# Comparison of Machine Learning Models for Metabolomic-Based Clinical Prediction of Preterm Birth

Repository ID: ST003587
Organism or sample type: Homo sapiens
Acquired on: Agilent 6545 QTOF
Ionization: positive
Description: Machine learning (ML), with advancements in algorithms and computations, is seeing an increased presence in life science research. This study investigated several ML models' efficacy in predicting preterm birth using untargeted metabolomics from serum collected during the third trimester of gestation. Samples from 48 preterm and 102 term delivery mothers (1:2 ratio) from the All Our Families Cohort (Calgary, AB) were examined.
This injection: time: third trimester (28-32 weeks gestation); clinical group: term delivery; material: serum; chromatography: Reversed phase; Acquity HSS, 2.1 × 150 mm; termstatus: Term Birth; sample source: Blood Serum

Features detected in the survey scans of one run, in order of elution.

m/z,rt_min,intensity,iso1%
273.094,2.98,5.1e2,-
125.107,2.99,1.0e3,-
433.251,2.99,5.2e2,-
143.060,2.99,4.2e2,-
231.084,3.00,1.5e3,-
437.311,3.00,6.8e2,-
305.120,3.02,9.9e2,-
121.521,3.02,4.8e2,-
91.006,3.02,3.4e2,-
180.063,3.02,5.6e2,-
207.024,3.02,4.3e2,-
289.125,3.03,5.4e2,-
122.019,3.03,4.9e2,-
163.034,3.03,4.4e2,-
226.105,3.03,6.4e2,-
393.171,3.03,4.5e2,-
100.998,3.03,3.8e2,-
249.159,3.04,1.1e3,-
173.078,3.04,1.3e3,-
231.120,3.04,6.7e2,-
164.920,3.04,3.7e2,-
232.154,3.05,1.8e3,-
238.106,3.06,4.0e2,-
268.115,3.07,1.6e3,-
167.067,3.07,1.1e3,-
130.526,3.07,9.2e2,-
192.063,3.07,7.6e2,-
257.099,3.07,7.4e2,-
271.041,3.07,6.5e2,-
90.976,3.07,4.8e2,-
215.089,3.07,3.8e2,-
431.225,3.08,2.0e3,26
201.073,3.08,1.5e3,-
185.079,3.08,1.1e3,-
151.040,3.08,7.0e2,-
169.097,3.11,1.4e3,-
176.073,3.11,8.1e2,-
239.089,3.11,5.1e2,-
279.132,3.11,4.8e2,-
144.102,3.11,3.8e2,-
259.114,3.11,3.6e2,-
110.009,3.12,4.3e2,-
244.190,3.13,3.7e2,-
263.079,3.13,5.3e2,-
129.554,3.13,3.5e2,-
87.028,3.14,5.3e2,-
219.053,3.16,1.9e3,-
132.004,3.16,5.2e2,-
106.515,3.16,4.8e2,-
218.138,3.16,3.8e2,-
183.064,3.17,9.2e2,-
107.541,3.17,9.1e2,-
224.089,3.17,8.2e2,-
227.139,3.19,1.8e3,-
213.073,3.19,1.9e3,-
195.110,3.19,6.0e2,-
185.042,3.19,5.0e2,-
158.002,3.20,5.0e2,-
214.917,3.20,3.7e2,-
242.100,3.20,3.6e2,-
193.083,3.20,3.4e2,-
100.112,3.20,6.3e2,-
176.128,3.20,4.2e2,-
111.968,3.20,3.7e2,-
185.128,3.21,2.0e3,-
82.021,3.21,5.0e2,-
287.109,3.21,4.6e2,-
126.091,3.21,4.3e2,-
146.118,3.22,8.2e2,-
208.094,3.24,1.0e3,-
215.089,3.24,1.4e3,-
323.156,3.24,6.8e2,-
165.052,3.24,5.4e2,-
137.057,3.24,4.0e2,-
268.115,3.25,1.0e3,-
143.070,3.25,8.7e2,-
261.123,3.25,1.1e3,-
104.008,3.25,4.2e2,-
943.988,3.25,4.1e2,-
303.140,3.26,9.8e2,-
237.084,3.26,6.1e2,-
259.143,3.27,1.0e3,-
63.003,3.27,4.1e2,-
140.107,3.27,7.3e2,-
165.112,3.27,6.4e2,-
221.092,3.27,5.2e2,-
125.986,3.28,2.0e3,-
257.099,3.28,1.2e3,-
404.214,3.28,1.2e3,-
61.508,3.28,7.7e2,-
283.165,3.28,5.3e2,-
361.111,3.28,3.8e2,-
395.178,3.28,4.1e2,-
185.115,3.29,9.3e2,-
220.145,3.29,6.6e2,-
332.206,3.29,1.8e3,20
91.006,3.30,3.8e2,-
243.120,3.30,3.6e2,-
89.939,3.30,3.4e2,-
582.298,3.31,4.3e2,-
